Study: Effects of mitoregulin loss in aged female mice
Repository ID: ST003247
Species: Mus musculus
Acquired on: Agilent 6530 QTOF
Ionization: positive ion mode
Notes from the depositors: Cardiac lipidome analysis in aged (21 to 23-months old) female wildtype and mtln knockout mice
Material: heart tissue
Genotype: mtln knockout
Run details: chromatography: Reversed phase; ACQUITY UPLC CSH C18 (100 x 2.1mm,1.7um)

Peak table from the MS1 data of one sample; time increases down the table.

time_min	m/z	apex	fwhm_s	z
12.05	971.711	1.0e4	7	1
12.05	1547.989	6.6e3	8	1
12.05	987.685	4.3e3	6	1
12.05	1545.978	4.3e3	9	1
12.05	678.678	2.6e3	7	1
12.06	1414.972	5.0e3	9	1
12.06	712.646	2.1e3	12	1
12.07	890.730	1.5e4	21	1
12.07	1016.773	5.1e3	7	1
12.07	960.810	3.1e3	16	1
12.08	871.684	8.8e3	9	1
12.08	1042.789	4.6e3	7	1
12.08	1502.999	2.2e3	10	-
12.09	1491.005	2.6e4	9	1
12.09	867.607	2.9e3	6	1
12.11	924.793	3.1e3	25	-
12.11	937.673	2.8e3	11	1
12.11	869.696	2.5e3	3	-
12.11	706.670	1.9e3	8	1
12.12	903.664	2.7e4	6	1
12.12	921.701	1.0e4	6	1
12.12	1423.963	6.0e3	8	1
12.12	1445.949	2.8e3	9	1
12.12	923.733	2.6e3	5	-
12.13	897.701	1.5e4	6	1
12.13	910.777	7.7e3	16	1
12.13	738.662	3.9e3	11	1
12.13	1591.031	2.3e3	9	1
12.13	952.815	1.9e3	21	1
12.14	865.713	7.3e3	8	-
12.14	986.821	7.2e3	9	1
12.14	909.743	2.0e3	24	-
12.15	974.824	2.7e3	12	-
12.18	962.819	1.8e4	10	1
12.18	848.766	2.3e3	7	1
12.18	878.728	2.2e3	18	-
12.19	764.674	1.7e4	8	1
12.19	834.747	4.6e3	8	1
12.19	599.503	4.0e3	8	1
12.20	1455.985	5.0e3	6	1
12.20	978.836	2.4e3	21	1
12.20	788.638	2.2e3	8	1
12.21	1012.833	2.5e4	7	1
12.21	1026.848	1.2e4	8	1
12.21	808.647	6.0e3	4	1
12.21	1495.962	4.7e3	9	1
12.21	826.687	2.9e3	6	-
12.21	1487.937	2.3e3	6	1
12.21	1015.836	2.2e3	8	-
12.23	781.649	6.7e3	6	-
12.23	938.788	3.8e3	9	1
12.24	947.713	1.2e4	9	1
12.24	860.769	7.5e3	12	1
12.24	963.686	5.1e3	9	1
12.24	874.783	3.8e3	15	1
12.24	811.611	3.4e3	18	-
12.24	1002.815	3.1e3	3	-
12.24	896.748	3.0e3	16	-
12.24	901.687	2.3e3	7	1
12.24	1024.830	2.1e3	13	-
12.25	980.788	2.7e3	9	-
12.25	796.649	1.9e3	18	1
12.25	793.564	1.9e3	31	-
12.26	1076.864	4.5e3	7	1
12.26	1013.702	3.4e3	5	1
12.26	980.777	2.7e3	4	1
12.26	989.805	2.6e3	5	-
12.26	999.767	2.4e3	5	-
12.27	1062.848	9.1e3	7	1
12.27	997.731	7.7e3	6	-
12.28	914.770	3.9e3	21	1
12.28	904.740	3.8e3	15	-
12.28	1021.804	2.1e3	11	-
12.28	757.690	2.0e3	5	-
12.30	808.585	3.1e3	9	-
12.30	680.690	2.0e3	6	1
12.32	1475.993	1.3e4	8	1
12.32	1497.980	8.5e3	8	1
12.33	1521.983	2.5e4	7	1
12.33	1018.787	9.4e3	9	1
12.33	936.800	7.6e3	33	1
12.33	950.816	5.0e3	21	1
12.33	1044.804	4.6e3	7	1
12.33	986.835	3.1e3	11	-
12.34	886.786	1.9e4	9	1
12.34	1506.000	2.4e3	8	1
12.36	900.801	1.0e4	10	1
12.36	890.745	8.2e3	4	1
12.36	960.831	3.1e3	18	1
12.37	905.744	2.6e3	14	-
12.37	1455.004	2.5e3	9	-
12.38	821.665	1.0e4	11	1
12.38	898.728	5.7e3	11	-
12.38	1526.008	5.0e3	10	1
12.38	1548.995	2.2e3	9	1
12.39	1543.038	2.5e4	9	1
12.39	841.711	1.3e4	33	-
12.39	837.635	4.5e3	11	1
12.41	948.761	4.4e3	11	-
12.41	846.692	2.6e3	4	-
12.41	1547.995	2.2e3	10	-
12.43	965.702	6.9e3	7	1
12.43	845.719	6.5e3	6	-
12.43	1029.869	5.3e3	7	-
12.43	930.758	4.5e3	14	1
12.44	939.686	2.0e4	6	1
12.44	949.730	1.9e4	6	-
12.44	1014.847	1.1e4	8	1
12.44	950.745	1.1e4	3	-
12.44	947.772	1.1e4	5	-
12.44	303.129	9.5e3	16	-
12.44	863.659	8.2e3	11	1
12.44	991.840	2.6e3	10	-
12.44	1567.030	2.0e3	7	1
12.46	847.681	2.3e4	9	1
12.46	926.817	1.7e4	11	1
12.46	317.144	1.2e4	14	1
12.46	1004.855	6.0e3	10	1
12.46	331.160	5.7e3	14	1
12.46	854.725	3.6e3	21	1
12.47	912.800	2.5e4	14	1
12.47	872.711	4.1e3	6	-
12.49	1015.714	4.8e3	6	1
12.49	1416.991	4.4e3	9	1
12.49	982.789	1.9e3	6	1
12.50	973.730	1.8e4	8	1
12.50	999.743	1.2e4	6	1
12.50	1038.849	9.3e3	7	1
12.50	989.702	7.1e3	7	1
12.50	1052.863	6.4e3	10	1
12.50	1064.865	5.6e3	7	1
12.50	1078.880	4.5e3	7	1
12.51	885.678	9.0e3	6	1
12.51	902.659	2.2e3	4	1
12.52	882.728	2.6e4	5	-
12.52	889.670	1.8e4	6	1
12.52	1022.816	2.0e3	7	1
12.53	1443.003	2.6e4	9	1
12.53	898.714	1.3e4	6	-
12.53	913.673	6.3e3	6	1
12.53	1447.965	2.1e3	6	1
12.54	924.735	1.7e4	14	-
12.54	963.817	1.3e4	15	-
12.54	1012.831	5.6e3	7	1
12.54	1425.981	5.0e3	5	1
12.54	706.649	4.7e3	6	1
12.54	765.095	3.9e3	4	1
12.54	1044.803	3.6e3	6	1
12.56	804.710	2.9e3	4	1
12.57	240.153	1.9e3	35	-
12.58	976.828	1.7e4	10	1
12.58	623.001	8.6e3	6	2
12.59	1473.971	2.7e4	7	1
12.59	1002.844	2.3e4	22	1
12.59	1244.981	4.3e3	4	1
12.60	915.678	3.0e4	7	1
12.60	1457.989	3.3e3	9	1
12.60	810.593	2.4e3	5	-
12.60	982.835	2.3e3	4	-
12.63	962.813	2.2e4	14	-
12.63	935.770	2.8e3	11	-
12.63	715.701	1.9e3	6	1
12.65	961.811	2.1e4	5	-
12.65	1020.795	9.9e3	10	1
12.65	481.410	7.1e3	9	2
12.66	932.764	1.8e4	8	1
12.68	965.691	2.7e4	5	1
12.68	908.741	1.5e4	5	1
12.68	937.775	1.0e4	6	-
12.68	909.741	8.7e3	6	-
12.68	830.717	6.2e3	11	1
12.68	1026.838	5.1e3	11	1
12.68	1200.883	4.0e3	10	1
12.68	478.383	2.4e3	6	-
12.68	1499.005	2.3e3	5	-
12.69	908.751	1.5e4	6	1
12.69	936.783	1.4e4	8	-
12.69	197.082	1.1e4	6	1
12.69	1477.999	9.9e3	10	1
12.69	1000.825	9.5e3	6	1
12.69	902.662	6.0e3	5	-
12.69	751.557	3.1e3	11	-
12.69	903.653	2.6e3	6	-
12.69	986.811	2.3e3	11	1
12.70	1499.982	3.8e3	11	-
12.70	740.667	3.0e3	6	1
12.70	854.712	2.1e3	6	1
12.70	1018.840	2.0e3	10	-
12.71	923.724	2.1e4	6	-
12.71	1501.998	5.7e3	11	1
12.71	1226.908	3.0e3	5	1
12.73	1519.020	2.6e4	5	-
12.73	1521.030	1.4e4	5	-
12.73	956.768	4.8e3	9	1
12.73	1226.894	2.5e3	9	-
12.73	1523.992	2.3e3	11	1
12.73	1523.012	2.2e3	4	-
12.75	766.690	1.4e4	7	1
12.75	1038.843	6.8e3	6	1
12.75	1052.857	6.1e3	6	1
12.75	836.764	4.6e3	8	1
12.75	982.791	4.2e3	8	-
12.75	1066.870	3.9e3	8	1
12.75	850.781	3.1e3	6	1
12.75	1017.711	2.9e3	5	1
12.76	917.780	2.1e3	8	-
12.77	973.772	1.7e4	6	-
12.77	974.753	8.6e3	4	-
12.77	989.700	4.6e3	6	1
12.77	1046.815	4.0e3	7	1
12.77	792.563	2.3e3	18	-
12.78	843.726	1.3e4	6	-
12.78	999.750	1.1e4	5	1
12.78	1040.857	1.0e4	9	-
12.78	1054.877	7.9e3	5	1
12.78	991.714	7.1e3	4	1
12.78	1064.857	4.8e3	8	-
12.78	1015.713	4.4e3	4	1
12.78	1078.875	3.6e3	8	1
12.78	983.783	2.9e3	11	-
12.79	856.735	1.7e4	11	1
12.79	768.667	1.7e4	7	1
12.79	976.765	1.2e4	6	-
12.79	953.831	9.6e3	3	-
12.79	874.705	6.7e3	3	-
12.79	331.160	5.3e3	12	1
12.79	239.224	2.8e3	7	-
12.79	890.671	2.6e3	7	-
12.79	877.670	2.3e3	6	1
12.79	861.694	2.2e3	7	-
12.81	883.753	2.6e4	7	1
12.81	862.783	2.1e4	8	1
12.81	975.740	2.0e4	6	-
12.81	317.144	1.2e4	16	-
12.81	1545.046	6.5e3	9	1
12.81	887.702	5.4e3	4	-
12.81	967.840	5.2e3	5	-
12.81	261.131	4.7e3	15	-
12.81	813.641	3.7e3	6	-
12.82	876.800	1.4e4	6	1
12.82	797.661	1.0e4	7	1
12.82	764.572	7.1e3	25	-
12.82	344.228	4.5e3	316	1
12.82	911.726	3.4e3	9	-
12.82	478.389	2.8e3	151	1
12.83	823.677	2.6e4	6	1
12.83	239.221	2.3e3	11	-
12.83	1203.327	1.9e3	6	1
12.84	906.753	2.9e4	9	1
12.84	839.652	6.9e3	6	1
12.84	680.479	3.1e3	45	-
12.84	1141.885	2.1e3	8	1
12.84	1483.027	2.1e3	10	1
12.86	1022.813	7.0e3	11	-
12.88	967.715	2.5e4	7	-
12.88	976.821	1.2e4	6	1
12.88	975.804	9.0e3	3	-
12.88	937.739	2.7e3	6	-
12.89	941.699	1.9e4	10	1
12.89	1418.999	2.0e3	11	1
12.89	1019.726	1.9e3	8	-
12.90	962.813	2.7e3	5	1
12.91	924.782	1.2e4	9	-
12.92	1008.856	2.2e3	9	-
12.95	1445.021	1.4e4	8	1
12.95	865.670	1.2e4	9	1
12.95	901.800	1.0e4	4	-
12.95	1676.397	3.6e3	6	1
12.95	886.770	3.0e3	9	-
12.96	893.788	3.2e3	6	-
12.96	1427.997	3.2e3	9	1
12.97	1014.850	1.2e4	7	1
12.97	958.803	7.5e3	5	1
12.97	1001.772	4.3e3	6	-
12.97	913.789	4.2e3	8	-
12.97	1026.849	2.3e3	4	1
12.97	960.780	2.1e3	5	-
12.97	1048.835	2.0e3	6	1
12.97	985.813	1.9e3	6	1
12.98	891.687	2.9e4	5	1
12.98	1454.013	2.0e4	9	1
12.98	770.708	1.8e4	6	1
12.98	1040.865	1.5e4	6	1
12.98	1054.882	9.1e3	6	1
12.98	1476.000	7.4e3	8	1
12.98	784.725	6.7e3	6	1
12.98	1066.883	5.8e3	4	1
12.98	1080.899	3.9e3	4	1
12.98	683.603	3.3e3	5	1
12.98	859.743	2.7e3	6	1
12.98	965.705	2.6e3	4	-
12.98	756.689	2.1e3	4	1
12.98	853.733	1.9e3	5	-
13.00	1023.828	5.1e3	11	1
13.01	1480.024	2.6e3	11	1
13.03	938.807	2.0e4	10	1
13.03	920.195	2.9e3	5	-
13.04	938.816	1.8e4	6	1
13.04	1497.051	1.1e4	10	1
13.04	1500.049	2.0e3	9	-
13.07	899.433	1.4e4	4	-
13.07	879.744	5.6e3	6	-
13.07	778.610	5.4e3	5	2
13.07	187.060	2.3e3	16	-
13.07	356.352	2.1e3	28	-
13.08	904.741	7.8e3	6	-
13.08	1064.797	6.1e3	9	1
13.08	1066.822	2.5e3	6	-
13.08	881.739	2.1e3	5	-
13.09	937.796	9.2e3	11	-
13.09	330.337	2.4e3	17	-
13.10	195.122	1.8e4	77	-
13.11	806.724	7.6e3	9	1
13.13	1273.025	6.8e3	6	1
13.14	637.019	1.1e4	6	2
13.14	1022.820	7.4e3	17	1
13.15	970.792	2.7e4	6	-
13.15	256.175	4.5e3	56	-
13.15	1088.794	2.1e3	6	1
13.16	976.831	2.6e4	9	1
13.16	941.701	1.8e4	9	1
13.16	688.603	7.2e3	9	1
13.16	962.807	5.0e3	9	-
13.17	832.738	3.0e4	11	1
13.17	1002.847	2.9e4	6	1
13.17	988.822	3.9e3	9	-
13.17	987.809	3.0e3	9	-
13.18	1028.861	7.7e3	9	1
13.18	316.321	7.6e3	107	-
13.18	1020.865	5.3e3	6	-
13.18	939.796	3.4e3	4	-
13.18	1083.905	1.9e3	16	-
13.20	967.714	2.6e4	6	1
13.20	217.105	5.0e3	49	-
13.20	1054.881	2.1e3	7	-
13.20	1048.834	2.1e3	9	1
13.21	1068.890	4.0e3	11	1
13.21	1228.920	2.9e3	9	1
13.21	1082.908	2.9e3	9	1
13.21	1276.353	2.2e3	5	1
13.22	866.736	6.0e3	6	1
13.22	283.175	4.9e3	316	-
13.23	478.390	2.5e3	6	-
13.24	944.842	6.7e3	6	-
13.24	1010.857	3.0e3	7	1
13.24	391.284	2.3e3	21	1
13.24	807.572	2.3e3	21	-
13.26	929.819	2.7e4	6	-
13.26	989.839	2.5e4	8	-
13.26	1042.875	1.6e4	10	1
13.26	917.695	1.3e4	8	-
13.26	495.425	1.2e4	7	2
13.26	818.718	5.7e3	6	-
13.26	985.810	2.3e3	9	-
13.27	970.836	1.3e4	5	-
13.27	903.739	1.2e4	4	-
13.27	1056.890	1.2e4	9	1
13.27	863.703	8.2e3	6	-
13.27	317.143	7.7e3	7	1
13.27	834.592	4.5e3	6	-
13.27	261.131	4.3e3	10	-
13.27	548.500	2.5e3	11	1
13.27	478.387	2.4e3	11	1
13.27	959.783	2.0e3	6	-
13.28	303.127	6.8e3	8	1
13.28	838.776	6.0e3	5	1
13.28	852.786	4.1e3	4	1
13.28	913.779	4.1e3	4	-
13.28	984.822	3.8e3	6	-
13.28	931.825	2.9e3	11	-
13.28	331.161	2.9e3	8	-
13.29	889.727	1.7e4	7	-
13.29	806.564	3.8e3	15	-
13.30	882.750	2.6e4	6	1
13.30	878.815	2.0e4	5	1
13.30	768.703	1.8e4	6	1
13.30	300.200	7.1e3	23	1
13.30	799.680	3.9e3	6	1
13.30	1138.871	2.3e3	7	1
13.30	1066.874	1.9e3	11	1
13.31	1421.012	3.5e3	8	1
13.31	986.798	2.1e3	7	-
13.33	1447.029	9.8e3	9	1
13.33	1010.874	3.7e3	8	-
13.34	943.713	2.9e4	9	1
13.34	1430.008	2.3e3	8	1
13.35	239.149	1.5e4	312	-
13.35	1473.042	6.7e3	9	1
13.35	964.820	6.3e3	12	-
13.35	369.353	6.2e3	8	1
13.35	1022.871	4.6e3	4	-
13.35	330.335	2.6e3	12	-
13.35	1090.811	2.2e3	5	1
13.35	939.775	2.2e3	4	-
13.35	1456.020	2.1e3	10	1
13.36	969.733	1.8e4	7	1
13.36	977.832	1.2e4	3	-
13.36	963.809	4.2e3	9	-
13.36	289.293	3.6e3	115	-
13.36	317.323	2.2e3	16	-
